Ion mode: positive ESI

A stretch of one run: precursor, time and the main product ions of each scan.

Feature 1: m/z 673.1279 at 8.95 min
99.079 : 7.2
101.097 : 5.0
108.086 : 5.5
115.074 : 5.1
117.091 : 11.8
157.121 : 5.7
166.127 : 3.5
175.134 : 9.0
215.146 : 4.6
233.175 : 6.2
389.249 : 4.2
447.293 : 4.6
671.476 : 4.6
673.119 : 100.0

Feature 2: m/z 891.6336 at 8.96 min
117.090 : 63.6
175.134 : 93.1
186.122 : 48.8
215.146 : 52.0
244.167 : 68.5
273.189 : 78.3
302.209 : 100.0
447.292 : 84.3
505.334 : 71.3
563.374 : 80.7
621.419 : 87.6
679.459 : 53.8
737.500 : 74.7
795.545 : 60.5

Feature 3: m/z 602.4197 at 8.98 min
108.085 : 21.3
115.076 : 18.9
117.090 : 45.8
137.107 : 19.3
175.134 : 27.7
186.125 : 21.9
244.167 : 22.3
247.830 : 25.1
248.164 : 21.1
411.364 : 100.0
412.367 : 36.4
438.287 : 18.9
447.289 : 25.5
505.335 : 21.2

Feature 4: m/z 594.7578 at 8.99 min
81.029 : 41.1
87.042 : 29.9
108.086 : 77.8
117.091 : 86.5
137.107 : 60.9
157.124 : 37.2
166.127 : 31.3
175.132 : 39.2
186.125 : 44.8
215.150 : 51.8
233.174 : 35.2
411.365 : 100.0
447.292 : 32.9
505.335 : 31.5

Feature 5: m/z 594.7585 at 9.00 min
87.042 : 40.8
99.079 : 37.8
108.085 : 100.0
117.090 : 83.5
137.107 : 58.6
166.128 : 68.8
175.134 : 83.4
186.123 : 33.8
195.150 : 43.3
195.805 : 53.0
215.152 : 57.2
233.174 : 50.4
411.363 : 54.5
447.292 : 41.0

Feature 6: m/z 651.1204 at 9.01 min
81.029 : 36.5
99.077 : 45.5
108.086 : 30.7
117.090 : 100.0
157.120 : 26.7
175.133 : 47.6
233.175 : 51.1
248.162 : 34.7
273.184 : 30.5
389.252 : 31.3
409.269 : 40.2
447.287 : 33.1
535.344 : 30.5
649.434 : 39.7

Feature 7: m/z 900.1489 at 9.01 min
87.043 : 12.5
117.089 : 12.9
175.132 : 24.8
389.254 : 13.0
447.296 : 14.2
505.334 : 35.9
563.374 : 36.8
564.378 : 13.0
621.418 : 25.6
679.466 : 30.1
680.472 : 13.9
737.499 : 32.4
795.550 : 24.9
900.143 : 100.0

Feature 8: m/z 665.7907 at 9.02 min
81.030 : 59.5
99.080 : 98.4
108.085 : 71.8
117.089 : 78.5
166.126 : 49.7
175.132 : 100.0
186.127 : 51.9
233.176 : 75.9
389.253 : 46.2
445.272 : 55.4
446.284 : 55.1
447.295 : 68.7
505.330 : 53.5
663.437 : 52.2

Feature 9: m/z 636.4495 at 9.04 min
99.079 : 50.1
108.084 : 53.2
115.072 : 36.2
117.090 : 100.0
137.108 : 51.9
157.122 : 35.7
175.133 : 85.9
186.125 : 43.8
233.178 : 69.9
291.216 : 38.5
389.250 : 46.3
447.295 : 32.1
633.423 : 36.9
633.751 : 40.0

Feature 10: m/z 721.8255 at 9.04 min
87.042 : 3.3
99.078 : 5.0
103.073 : 4.2
108.085 : 9.2
117.091 : 10.4
133.085 : 3.8
175.135 : 8.7
186.125 : 3.2
215.147 : 3.3
233.175 : 3.3
460.291 : 3.5
719.830 : 7.0
720.170 : 11.5
721.821 : 100.0

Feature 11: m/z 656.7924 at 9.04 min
81.029 : 36.0
87.042 : 40.3
108.086 : 41.8
117.092 : 100.0
137.107 : 52.4
157.122 : 40.0
175.136 : 42.1
215.144 : 37.5
233.173 : 81.9
389.249 : 39.3
447.294 : 47.9
505.332 : 41.8
653.106 : 39.8
653.447 : 39.8

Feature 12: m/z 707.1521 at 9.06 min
99.079 : 6.3
101.095 : 4.8
108.085 : 4.5
117.090 : 13.0
157.124 : 5.4
175.136 : 4.8
179.115 : 4.4
209.128 : 4.0
233.175 : 7.6
389.250 : 4.6
429.277 : 4.2
705.155 : 12.0
705.502 : 14.5
707.142 : 100.0

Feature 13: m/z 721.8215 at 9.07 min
99.079 : 4.5
101.093 : 3.3
115.074 : 3.6
117.093 : 3.4
118.094 : 3.5
166.129 : 5.2
175.133 : 7.4
195.149 : 4.3
233.177 : 3.9
718.511 : 3.5
719.492 : 4.2
719.832 : 4.2
720.169 : 6.4
721.818 : 100.0

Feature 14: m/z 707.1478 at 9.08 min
81.031 : 5.5
87.042 : 5.4
99.079 : 8.7
101.094 : 4.6
108.086 : 6.5
117.092 : 13.6
137.105 : 5.9
157.121 : 4.0
166.131 : 4.3
175.133 : 9.0
447.291 : 5.3
705.165 : 6.4
705.495 : 11.4
707.143 : 100.0

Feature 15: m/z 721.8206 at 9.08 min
81.029 : 3.4
87.042 : 4.9
99.079 : 5.6
108.086 : 7.2
115.075 : 4.8
117.091 : 8.5
137.106 : 2.8
157.103 : 2.7
175.131 : 3.7
233.175 : 3.7
719.485 : 2.9
719.828 : 4.5
720.169 : 5.8
721.819 : 100.0

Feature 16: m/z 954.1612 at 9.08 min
99.079 : 1.9
117.089 : 2.3
175.136 : 2.7
233.174 : 2.2
291.217 : 2.1
389.261 : 1.7
665.456 : 1.6
679.463 : 1.5
795.538 : 1.6
951.182 : 10.7
951.683 : 9.2
952.181 : 4.6
952.234 : 1.6
954.160 : 100.0

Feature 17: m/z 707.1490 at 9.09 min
87.042 : 3.3
99.078 : 4.8
108.084 : 7.3
117.090 : 9.5
137.106 : 3.1
166.129 : 5.5
175.132 : 7.5
179.117 : 3.1
215.146 : 4.1
233.175 : 8.0
704.480 : 3.7
705.163 : 3.9
705.493 : 12.5
707.143 : 100.0

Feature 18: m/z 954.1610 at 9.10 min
117.090 : 3.1
175.133 : 2.8
233.175 : 2.1
273.190 : 1.2
291.219 : 1.6
302.202 : 1.7
679.453 : 1.7
737.513 : 1.3
853.582 : 1.4
951.182 : 6.5
951.687 : 6.0
952.181 : 4.4
952.657 : 9.6
954.162 : 100.0

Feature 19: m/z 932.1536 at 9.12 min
101.094 : 3.2
115.074 : 2.5
117.092 : 4.9
175.132 : 5.4
233.174 : 4.9
262.198 : 2.8
291.220 : 4.7
400.789 : 2.2
737.496 : 2.2
929.171 : 6.6
929.665 : 7.4
930.143 : 4.5
930.641 : 21.1
932.148 : 100.0

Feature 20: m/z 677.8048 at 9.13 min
87.042 : 20.9
99.079 : 79.8
101.095 : 29.1
108.086 : 93.2
115.075 : 35.6
117.090 : 93.2
166.129 : 21.4
175.135 : 100.0
215.150 : 34.8
233.177 : 27.2
331.224 : 25.5
433.280 : 24.3
675.444 : 43.7
675.512 : 23.3

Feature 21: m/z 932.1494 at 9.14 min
87.043 : 2.4
99.077 : 3.4
101.095 : 1.9
115.075 : 2.2
117.090 : 4.9
175.132 : 4.1
233.175 : 3.9
679.455 : 2.2
795.544 : 2.1
929.172 : 6.7
929.667 : 8.1
930.176 : 3.9
930.640 : 17.5
932.148 : 100.0

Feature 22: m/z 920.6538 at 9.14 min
99.079 : 46.7
117.090 : 82.0
175.133 : 58.8
215.148 : 56.8
233.174 : 52.4
244.167 : 52.2
273.188 : 54.8
302.210 : 93.9
389.258 : 60.5
505.329 : 57.2
563.376 : 100.0
621.416 : 78.7
679.463 : 89.9
737.505 : 60.8

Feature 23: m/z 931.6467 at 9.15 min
99.078 : 1.8
101.096 : 2.3
108.086 : 1.8
117.089 : 2.8
175.132 : 3.3
233.175 : 2.6
262.196 : 1.5
621.421 : 1.7
737.499 : 1.9
928.159 : 1.5
928.641 : 1.6
929.166 : 9.9
929.669 : 9.8
931.646 : 100.0

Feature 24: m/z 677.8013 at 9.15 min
87.042 : 5.1
99.079 : 6.6
108.085 : 11.4
115.075 : 7.0
117.089 : 7.6
137.108 : 8.0
157.121 : 3.9
166.129 : 14.8
175.133 : 7.9
215.149 : 8.1
387.232 : 3.4
389.247 : 4.3
563.373 : 3.7
677.792 : 100.0

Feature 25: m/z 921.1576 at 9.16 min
117.090 : 86.3
175.134 : 61.6
215.145 : 65.2
244.166 : 68.6
273.187 : 100.0
302.208 : 69.1
447.294 : 58.2
505.333 : 62.6
563.376 : 56.5
621.418 : 88.5
679.456 : 71.6
737.497 : 85.3
795.542 : 73.5
853.585 : 53.9

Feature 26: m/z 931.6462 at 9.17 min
233.176 : 2.1
389.253 : 1.7
447.297 : 1.2
505.332 : 1.2
621.415 : 1.9
622.425 : 1.1
679.463 : 1.8
737.505 : 1.8
795.538 : 2.6
853.590 : 1.1
928.654 : 1.3
929.174 : 6.1
929.673 : 7.0
931.648 : 100.0

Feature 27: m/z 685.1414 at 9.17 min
99.079 : 55.5
101.095 : 53.8
117.090 : 100.0
166.129 : 33.6
175.133 : 90.0
233.172 : 57.9
273.187 : 36.8
447.294 : 34.5
628.763 : 45.8
629.097 : 46.4
629.423 : 48.7
682.460 : 44.7
682.782 : 47.9
683.484 : 42.3

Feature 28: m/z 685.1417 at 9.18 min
99.080 : 48.8
101.097 : 42.3
115.074 : 40.4
117.089 : 100.0
137.105 : 62.2
157.122 : 56.9
175.131 : 95.6
233.178 : 45.1
446.286 : 40.7
467.310 : 41.2
629.090 : 51.7
629.430 : 74.8
682.107 : 57.5
682.454 : 43.0

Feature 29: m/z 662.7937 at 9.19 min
87.042 : 34.3
99.080 : 39.0
101.095 : 35.5
108.086 : 97.2
117.090 : 100.0
137.107 : 65.9
157.121 : 35.5
166.127 : 85.9
175.132 : 70.6
186.126 : 35.1
195.150 : 32.5
195.802 : 37.7
215.149 : 43.7
233.176 : 63.9

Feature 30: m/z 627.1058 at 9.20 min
99.081 : 30.1
117.090 : 71.4
157.124 : 30.8
175.135 : 42.9
186.125 : 46.5
215.147 : 41.8
244.166 : 44.8
247.833 : 65.4
267.178 : 55.2
273.189 : 41.6
389.250 : 33.4
505.335 : 30.1
621.419 : 51.8
624.029 : 100.0

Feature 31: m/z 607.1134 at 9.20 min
87.043 : 24.8
99.080 : 28.7
108.084 : 62.2
115.074 : 21.1
117.089 : 100.0
137.107 : 46.2
157.121 : 24.8
166.127 : 23.8
175.133 : 59.0
195.146 : 15.0
204.157 : 14.0
233.176 : 50.4
291.215 : 9.6
425.312 : 10.3

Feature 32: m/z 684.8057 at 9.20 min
99.079 : 86.4
117.089 : 100.0
157.124 : 52.1
175.134 : 96.9
186.125 : 53.7
215.147 : 61.1
247.830 : 52.1
305.875 : 58.3
447.294 : 54.9
504.324 : 53.4
628.769 : 59.3
629.090 : 88.3
629.429 : 79.6
682.115 : 65.1

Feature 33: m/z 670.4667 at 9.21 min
81.030 : 32.8
99.079 : 39.9
108.085 : 42.0
117.092 : 100.0
157.125 : 33.0
175.133 : 74.3
233.177 : 54.8
247.830 : 47.9
267.183 : 32.7
424.274 : 48.9
438.290 : 40.4
447.291 : 46.9
667.441 : 64.3
667.779 : 59.0

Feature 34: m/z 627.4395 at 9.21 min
108.084 : 56.6
117.091 : 55.3
186.124 : 74.2
215.148 : 58.3
233.176 : 52.8
247.830 : 78.4
273.189 : 76.7
305.872 : 52.8
438.281 : 53.1
447.292 : 61.0
505.335 : 62.8
563.374 : 56.3
621.418 : 53.9
624.031 : 100.0

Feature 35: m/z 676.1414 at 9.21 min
87.042 : 56.0
108.085 : 43.2
115.073 : 50.0
117.092 : 100.0
157.120 : 61.9
175.132 : 71.3
186.123 : 43.5
215.147 : 58.5
233.175 : 69.9
273.193 : 48.0
447.289 : 64.5
477.303 : 52.8
672.447 : 71.6
676.141 : 43.5

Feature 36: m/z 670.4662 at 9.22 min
87.043 : 44.8
99.080 : 96.2
115.075 : 59.9
117.090 : 96.4
175.134 : 100.0
233.177 : 81.5
243.161 : 46.1
267.178 : 53.0
389.256 : 47.7
395.251 : 48.3
409.268 : 63.7
447.294 : 60.4
453.290 : 50.8
482.315 : 59.5

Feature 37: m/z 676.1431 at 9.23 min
108.086 : 54.2
117.090 : 100.0
157.106 : 43.3
166.128 : 75.2
175.131 : 80.9
233.176 : 71.6
244.168 : 61.7
273.189 : 47.5
389.242 : 46.1
447.294 : 46.1
563.374 : 51.1
672.790 : 61.7
673.119 : 63.5
676.147 : 68.1

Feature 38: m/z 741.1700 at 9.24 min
87.043 : 3.6
108.084 : 6.0
117.091 : 4.8
137.105 : 3.6
157.126 : 6.1
175.131 : 6.8
233.173 : 5.3
405.246 : 3.4
431.276 : 3.5
679.454 : 3.2
738.480 : 3.5
739.173 : 4.0
739.518 : 14.6
741.166 : 100.0

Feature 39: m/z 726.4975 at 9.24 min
99.078 : 3.6
115.078 : 3.6
117.089 : 6.3
157.123 : 3.7
166.130 : 5.8
175.133 : 7.5
233.174 : 7.5
335.216 : 3.6
477.308 : 3.6
505.329 : 3.8
672.769 : 3.8
724.499 : 12.9
724.839 : 10.3
726.491 : 100.0

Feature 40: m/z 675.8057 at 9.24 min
99.081 : 51.0
101.095 : 41.0
115.074 : 67.3
117.089 : 72.8
166.125 : 41.0
175.132 : 97.1
233.175 : 52.4
302.205 : 41.3
505.333 : 42.7
563.373 : 37.8
672.110 : 40.7
672.450 : 100.0
673.458 : 43.0
675.807 : 48.7

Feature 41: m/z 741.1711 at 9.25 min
87.043 : 7.7
99.079 : 5.0
108.085 : 5.0
115.075 : 4.9
117.092 : 6.5
157.121 : 2.5
166.129 : 2.9
175.133 : 6.3
233.171 : 3.4
233.197 : 2.8
313.199 : 2.7
739.188 : 9.1
739.508 : 7.7
741.168 : 100.0

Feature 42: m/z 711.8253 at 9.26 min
87.044 : 7.2
99.082 : 4.3
108.087 : 7.3
117.090 : 12.5
157.125 : 6.2
175.135 : 12.0
233.176 : 7.1
491.328 : 4.3
663.461 : 4.5
677.450 : 5.0
708.140 : 6.7
709.486 : 7.1
710.159 : 10.5
711.817 : 100.0

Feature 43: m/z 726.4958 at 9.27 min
101.094 : 7.2
117.091 : 6.8
157.120 : 8.1
175.133 : 8.3
195.149 : 3.9
215.147 : 5.0
233.176 : 8.9
301.205 : 3.5
505.332 : 3.3
723.494 : 5.3
723.813 : 3.9
724.498 : 11.7
724.837 : 9.5
726.491 : 100.0

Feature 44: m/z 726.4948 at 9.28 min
99.079 : 4.5
108.084 : 4.6
115.075 : 3.3
117.090 : 7.2
157.124 : 5.3
166.128 : 3.2
175.133 : 7.9
195.152 : 4.2
215.153 : 3.3
233.176 : 4.9
723.487 : 3.0
724.495 : 6.8
724.846 : 7.3
726.489 : 100.0

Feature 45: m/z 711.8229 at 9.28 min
99.080 : 5.8
117.092 : 11.2
166.130 : 4.5
175.131 : 5.6
186.127 : 4.9
195.150 : 5.4
215.146 : 5.2
233.174 : 8.6
389.252 : 4.2
447.298 : 4.6
707.811 : 4.9
709.829 : 6.5
710.150 : 6.5
711.814 : 100.0

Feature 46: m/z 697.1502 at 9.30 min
87.044 : 95.7
99.079 : 87.3
101.093 : 53.9
108.085 : 86.2
115.074 : 60.3
117.091 : 95.7
130.098 : 45.5
157.126 : 55.5
161.119 : 53.4
166.129 : 96.8
175.134 : 100.0
228.153 : 46.6
371.256 : 49.7
677.444 : 53.9

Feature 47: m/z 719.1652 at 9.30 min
115.071 : 21.1
117.091 : 53.0
157.126 : 22.6
175.134 : 26.9
215.145 : 28.0
233.176 : 37.4
259.168 : 24.1
291.217 : 34.6
349.258 : 22.0
662.775 : 65.2
663.120 : 100.0
663.454 : 62.8
663.784 : 45.0
716.476 : 32.0

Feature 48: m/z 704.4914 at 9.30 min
99.078 : 50.7
117.088 : 100.0
157.121 : 31.9
175.133 : 43.6
186.124 : 28.9
215.147 : 26.6
233.178 : 27.1
248.163 : 26.8
389.249 : 25.7
395.243 : 28.0
482.314 : 32.1
648.438 : 52.7
701.458 : 36.9
702.133 : 40.8

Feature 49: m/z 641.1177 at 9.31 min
87.043 : 36.5
99.079 : 30.4
108.085 : 47.8
115.073 : 33.5
117.090 : 100.0
137.106 : 26.7
166.129 : 25.0
175.133 : 47.4
233.176 : 34.5
244.167 : 23.6
247.829 : 31.2
438.291 : 32.2
447.297 : 25.2
638.092 : 29.6

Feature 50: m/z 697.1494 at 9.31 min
87.045 : 7.6
99.079 : 6.6
108.086 : 5.8
115.074 : 6.7
117.091 : 6.5
137.107 : 5.6
166.130 : 7.8
175.133 : 5.7
195.149 : 5.3
387.238 : 5.2
505.333 : 5.7
677.789 : 5.4
693.474 : 6.0
697.141 : 100.0

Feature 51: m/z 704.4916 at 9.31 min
87.043 : 75.5
99.080 : 60.6
108.086 : 58.9
117.092 : 89.0
157.123 : 68.5
175.135 : 100.0
233.176 : 65.2
402.258 : 50.7
563.375 : 55.7
648.105 : 42.9
648.437 : 76.6
701.466 : 57.8
701.792 : 60.6
702.132 : 57.1

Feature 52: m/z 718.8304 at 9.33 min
81.032 : 18.2
99.079 : 20.2
101.096 : 26.6
117.089 : 34.5
157.121 : 28.1
175.136 : 20.7
287.181 : 25.8
468.303 : 17.9
555.356 : 17.9
662.786 : 62.1
663.117 : 100.0
663.457 : 59.9
663.786 : 33.9
716.475 : 37.5

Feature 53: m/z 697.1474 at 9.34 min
99.081 : 5.6
101.095 : 6.7
108.084 : 8.6
115.074 : 7.9
117.090 : 7.4
137.106 : 5.3
166.125 : 3.6
175.130 : 5.5
233.175 : 6.2
273.189 : 3.7
496.328 : 4.1
505.328 : 4.7
695.468 : 3.3
697.140 : 100.0

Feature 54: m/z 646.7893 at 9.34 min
99.080 : 53.8
108.086 : 77.4
115.074 : 57.1
117.090 : 100.0
137.105 : 67.4
166.128 : 72.3
215.148 : 82.3
247.828 : 63.0
273.190 : 81.2
389.253 : 67.9
447.290 : 95.4
505.333 : 76.6
563.379 : 56.2
621.415 : 73.6

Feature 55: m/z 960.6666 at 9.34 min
117.089 : 1.7
175.133 : 2.7
233.174 : 2.7
447.288 : 1.4
505.330 : 1.7
621.419 : 2.9
679.462 : 2.9
737.498 : 1.3
795.547 : 2.8
796.539 : 1.2
957.709 : 1.8
958.189 : 7.2
958.698 : 6.4
960.668 : 100.0

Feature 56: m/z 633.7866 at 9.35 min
99.079 : 62.5
108.084 : 100.0
117.090 : 98.0
137.106 : 43.9
166.129 : 67.8
175.134 : 89.6
186.124 : 34.8
195.151 : 32.4
195.805 : 45.0
215.150 : 83.9
233.175 : 72.4
447.293 : 31.4
505.334 : 33.0
621.417 : 35.6

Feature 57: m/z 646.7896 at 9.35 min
99.080 : 64.3
108.085 : 99.1
117.091 : 100.0
175.134 : 80.9
186.124 : 84.5
215.148 : 63.9
233.175 : 60.6
247.831 : 67.1
273.188 : 48.4
389.251 : 50.3
447.293 : 58.5
505.334 : 55.1
563.376 : 60.4
621.420 : 49.2

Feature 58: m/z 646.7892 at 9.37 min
108.085 : 73.5
115.074 : 73.7
117.090 : 100.0
186.126 : 72.3
233.176 : 53.5
244.165 : 59.8
267.175 : 69.1
305.872 : 66.0
389.252 : 66.5
438.286 : 59.5
447.297 : 79.3
505.330 : 57.4
563.378 : 57.1
621.418 : 85.3

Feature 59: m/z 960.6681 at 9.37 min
233.176 : 1.5
389.248 : 1.2
447.296 : 1.4
563.375 : 1.9
621.416 : 1.5
679.456 : 1.4
737.499 : 1.4
738.502 : 1.3
795.545 : 2.0
853.586 : 2.1
957.677 : 1.3
958.190 : 5.5
958.692 : 11.0
960.667 : 100.0

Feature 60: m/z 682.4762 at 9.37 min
87.042 : 45.4
99.077 : 39.0
108.084 : 38.3
117.091 : 51.7
175.134 : 54.7
186.120 : 34.2
233.177 : 49.5
273.194 : 47.2
291.217 : 34.2
389.249 : 45.0
505.339 : 52.8
563.373 : 36.8
663.112 : 46.9
679.458 : 100.0

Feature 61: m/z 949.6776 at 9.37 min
117.090 : 100.0
175.132 : 61.5
273.188 : 96.1
302.210 : 71.0
389.263 : 79.2
505.345 : 73.3
563.374 : 64.0
621.416 : 73.3
679.466 : 70.6
795.540 : 64.0
911.628 : 70.1
945.644 : 71.3
946.144 : 76.9
946.647 : 71.7

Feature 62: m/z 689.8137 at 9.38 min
99.080 : 72.8
101.095 : 47.5
108.086 : 60.6
115.075 : 39.2
117.091 : 92.9
157.118 : 37.9
175.132 : 100.0
233.173 : 91.5
267.176 : 41.0
295.201 : 39.7
305.875 : 43.4
686.785 : 49.3
687.123 : 51.7
687.458 : 45.8

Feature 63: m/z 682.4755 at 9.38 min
99.080 : 54.9
108.084 : 60.4
115.076 : 55.3
117.091 : 100.0
137.104 : 50.6
166.129 : 44.7
175.133 : 91.3
186.125 : 52.9
215.149 : 64.7
233.176 : 49.4
302.204 : 45.9
447.292 : 49.4
679.458 : 63.1
680.471 : 57.2

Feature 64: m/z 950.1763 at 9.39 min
115.074 : 65.6
117.090 : 99.0
215.145 : 68.6
233.172 : 68.3
244.165 : 100.0
302.209 : 65.9
447.296 : 87.0
563.375 : 87.0
621.419 : 62.4
737.503 : 71.0
795.537 : 86.0
796.543 : 80.6
853.591 : 77.9
946.143 : 88.4

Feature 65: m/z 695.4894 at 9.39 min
87.043 : 46.5
99.079 : 42.9
115.075 : 31.9
117.091 : 100.0
137.107 : 77.6
166.129 : 34.0
175.133 : 54.7
186.126 : 40.8
233.173 : 42.7
679.465 : 31.7
691.798 : 34.5
692.126 : 45.2
692.460 : 36.6
692.803 : 36.4

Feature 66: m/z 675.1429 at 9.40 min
87.043 : 41.5
99.079 : 44.6
103.076 : 34.2
108.084 : 31.3
117.090 : 100.0
175.134 : 82.0
186.128 : 44.1
233.172 : 42.0
380.246 : 35.1
389.258 : 33.6
460.293 : 30.7
672.115 : 67.5
672.449 : 62.9
672.789 : 35.6

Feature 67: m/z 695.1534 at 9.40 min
99.079 : 60.4
108.084 : 40.7
115.075 : 35.6
117.089 : 100.0
137.106 : 52.8
157.122 : 46.0
166.131 : 50.0
175.134 : 39.5
233.178 : 43.7
563.380 : 44.4
691.459 : 49.1
692.143 : 46.5
693.460 : 39.5
695.150 : 46.3

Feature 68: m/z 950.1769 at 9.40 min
117.090 : 100.0
175.132 : 91.6
244.167 : 93.3
273.188 : 73.5
302.207 : 80.7
331.229 : 66.7
505.339 : 71.5
563.374 : 68.9
621.420 : 62.6
679.456 : 89.6
737.502 : 87.5
795.546 : 90.7
853.588 : 53.3
946.142 : 55.6

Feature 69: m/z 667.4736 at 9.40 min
108.085 : 44.4
115.078 : 30.8
117.091 : 37.2
166.130 : 25.2
175.133 : 39.3
188.139 : 24.4
215.148 : 25.4
389.262 : 24.1
563.372 : 23.7
621.426 : 20.9
663.784 : 100.0
664.121 : 47.8
664.458 : 32.5
665.435 : 24.6

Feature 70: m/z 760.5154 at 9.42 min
99.078 : 7.4
117.090 : 6.7
157.126 : 6.3
159.139 : 3.6
166.127 : 4.4
175.131 : 4.4
206.141 : 5.3
389.258 : 3.4
711.483 : 4.0
757.023 : 5.1
757.579 : 3.4
758.525 : 8.0
758.859 : 10.6
760.515 : 100.0

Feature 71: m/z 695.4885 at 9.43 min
99.078 : 47.0
108.084 : 61.0
117.090 : 100.0
166.130 : 60.7
175.134 : 68.4
447.290 : 53.0
563.384 : 48.1
621.418 : 61.8
691.793 : 84.6
692.131 : 92.6
692.469 : 53.7
692.802 : 48.4
693.481 : 48.1
695.489 : 96.1

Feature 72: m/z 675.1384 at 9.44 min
81.031 : 43.6
99.079 : 49.0
101.095 : 53.2
108.085 : 38.1
115.075 : 50.0
117.091 : 100.0
175.132 : 71.5
186.125 : 54.3
233.175 : 39.7
247.832 : 61.1
273.188 : 39.2
409.268 : 41.6
672.111 : 46.0
672.449 : 66.5

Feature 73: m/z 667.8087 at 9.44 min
81.030 : 29.9
87.041 : 37.6
101.093 : 31.9
108.084 : 44.0
115.073 : 38.2
117.091 : 100.0
137.106 : 61.8
166.127 : 51.4
175.133 : 79.0
233.175 : 40.8
447.296 : 50.3
563.383 : 31.6
648.107 : 35.1
648.446 : 37.1

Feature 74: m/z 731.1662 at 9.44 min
81.030 : 6.2
99.080 : 6.9
108.085 : 7.7
117.090 : 6.6
133.086 : 5.5
157.123 : 8.9
175.132 : 10.1
233.174 : 6.0
563.372 : 6.2
711.472 : 6.0
711.804 : 6.5
727.487 : 10.1
729.509 : 11.0
731.165 : 100.0

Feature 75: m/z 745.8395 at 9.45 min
81.029 : 4.6
99.079 : 6.5
108.085 : 3.6
115.074 : 6.7
117.091 : 6.3
175.134 : 4.8
233.175 : 4.0
302.212 : 4.2
563.382 : 5.2
696.802 : 4.2
743.508 : 4.1
743.852 : 11.1
744.187 : 13.9
745.835 : 100.0

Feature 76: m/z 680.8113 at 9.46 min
101.095 : 54.8
108.086 : 76.9
115.077 : 54.1
117.088 : 67.9
137.105 : 72.0
157.121 : 61.6
166.128 : 100.0
175.132 : 48.5
215.150 : 66.0
233.176 : 90.3
389.252 : 71.2
505.342 : 52.6
621.418 : 61.2
680.814 : 49.6

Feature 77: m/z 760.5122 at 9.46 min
99.079 : 2.7
115.075 : 2.7
117.092 : 2.4
157.125 : 2.7
166.127 : 2.3
175.132 : 2.9
206.135 : 2.5
361.248 : 2.3
623.391 : 2.5
683.155 : 2.3
711.469 : 3.6
758.504 : 4.6
758.857 : 13.6
760.515 : 100.0

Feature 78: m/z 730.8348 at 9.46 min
101.098 : 9.6
108.086 : 6.2
117.092 : 14.7
157.121 : 8.5
175.133 : 14.1
215.145 : 6.2
233.176 : 12.9
563.371 : 6.2
723.487 : 10.6
726.831 : 9.0
727.157 : 10.4
727.494 : 10.0
729.178 : 5.8
730.826 : 100.0

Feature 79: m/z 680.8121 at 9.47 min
81.029 : 35.7
99.079 : 33.4
101.096 : 42.5
108.085 : 79.5
117.090 : 100.0
137.107 : 69.3
175.133 : 76.3
195.151 : 43.7
233.175 : 54.9
244.166 : 42.3
281.854 : 36.6
447.294 : 47.0
621.420 : 39.5
680.807 : 45.2

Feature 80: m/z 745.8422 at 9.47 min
87.042 : 3.7
89.058 : 4.5
101.094 : 3.6
108.085 : 6.1
117.090 : 4.8
175.133 : 3.1
224.171 : 3.7
291.222 : 3.2
563.375 : 3.5
621.419 : 4.6
742.497 : 3.3
743.854 : 7.8
744.184 : 10.9
745.836 : 100.0

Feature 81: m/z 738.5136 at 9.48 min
99.079 : 15.0
117.094 : 20.0
157.125 : 15.6
175.132 : 20.4
215.154 : 16.1
389.246 : 26.3
475.308 : 25.4
682.135 : 81.1
682.461 : 100.0
682.798 : 45.2
683.132 : 36.5
735.811 : 15.9
736.157 : 29.1
736.488 : 38.0

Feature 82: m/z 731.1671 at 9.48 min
87.043 : 3.0
99.079 : 3.9
108.083 : 4.7
115.075 : 3.2
117.089 : 3.4
175.133 : 6.4
195.807 : 2.6
215.151 : 2.8
447.301 : 2.9
679.460 : 4.1
723.503 : 3.2
729.179 : 5.0
729.515 : 10.3
731.162 : 100.0

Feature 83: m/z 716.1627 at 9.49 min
108.087 : 19.8
117.087 : 18.6
157.123 : 30.0
195.148 : 31.7
215.147 : 33.2
233.177 : 33.7
291.218 : 18.6
389.251 : 19.3
696.800 : 22.0
697.469 : 21.3
712.162 : 35.4
712.489 : 100.0
712.807 : 26.2
713.156 : 21.8

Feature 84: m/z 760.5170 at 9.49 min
99.080 : 3.9
101.095 : 4.6
115.076 : 4.4
117.091 : 3.8
175.136 : 6.4
215.156 : 2.7
233.177 : 4.6
447.282 : 3.6
563.372 : 3.4
702.484 : 2.9
757.524 : 2.8
758.533 : 7.7
758.867 : 12.1
760.513 : 100.0

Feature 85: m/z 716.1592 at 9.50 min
103.074 : 8.5
115.075 : 6.9
117.089 : 8.3
166.129 : 7.1
175.136 : 6.5
233.180 : 7.3
340.237 : 5.6
429.268 : 6.9
563.379 : 5.3
670.936 : 4.7
712.483 : 7.8
712.814 : 9.8
713.010 : 5.9
716.151 : 100.0

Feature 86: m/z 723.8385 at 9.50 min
99.081 : 57.2
101.095 : 34.6
108.084 : 39.9
117.087 : 70.0
157.124 : 48.6
175.132 : 75.7
267.173 : 36.2
366.233 : 35.0
667.456 : 35.4
667.791 : 100.0
668.125 : 49.0
720.812 : 37.0
721.479 : 68.3
721.819 : 42.8

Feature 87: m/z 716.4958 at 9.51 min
101.095 : 5.0
108.086 : 4.9
115.074 : 4.5
117.090 : 16.6
137.108 : 5.7
157.123 : 4.6
166.130 : 5.1
175.133 : 10.6
215.148 : 5.1
233.180 : 7.8
563.378 : 4.5
714.495 : 7.8
714.833 : 6.2
716.488 : 100.0

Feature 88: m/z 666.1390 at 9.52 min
81.029 : 59.5
99.080 : 95.7
108.087 : 83.2
115.073 : 76.7
117.090 : 82.9
157.124 : 52.0
166.127 : 51.3
175.132 : 100.0
233.175 : 77.6
273.185 : 61.2
447.292 : 58.5
505.333 : 49.7
621.415 : 79.9
663.454 : 54.0

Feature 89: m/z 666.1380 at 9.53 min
108.085 : 57.6
115.075 : 45.3
117.090 : 59.2
137.106 : 59.5
157.121 : 39.7
215.151 : 54.2
233.176 : 100.0
273.183 : 48.3
305.871 : 52.8
389.252 : 40.8
447.293 : 85.4
563.374 : 42.7
663.114 : 42.9
663.459 : 48.5

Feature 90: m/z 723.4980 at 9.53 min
99.079 : 50.1
101.095 : 30.2
117.089 : 58.6
157.123 : 26.1
175.133 : 45.5
215.148 : 25.6
438.290 : 33.3
447.289 : 36.4
460.301 : 26.9
667.449 : 33.9
667.791 : 100.0
668.135 : 51.7
720.811 : 36.2
721.485 : 30.7

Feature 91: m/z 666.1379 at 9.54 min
99.079 : 44.2
108.085 : 85.7
117.091 : 100.0
137.107 : 53.4
166.127 : 43.8
175.134 : 70.8
186.123 : 56.9
215.150 : 69.9
233.176 : 60.7
273.192 : 44.4
447.297 : 46.6
563.373 : 45.8
621.418 : 56.7
666.139 : 46.3
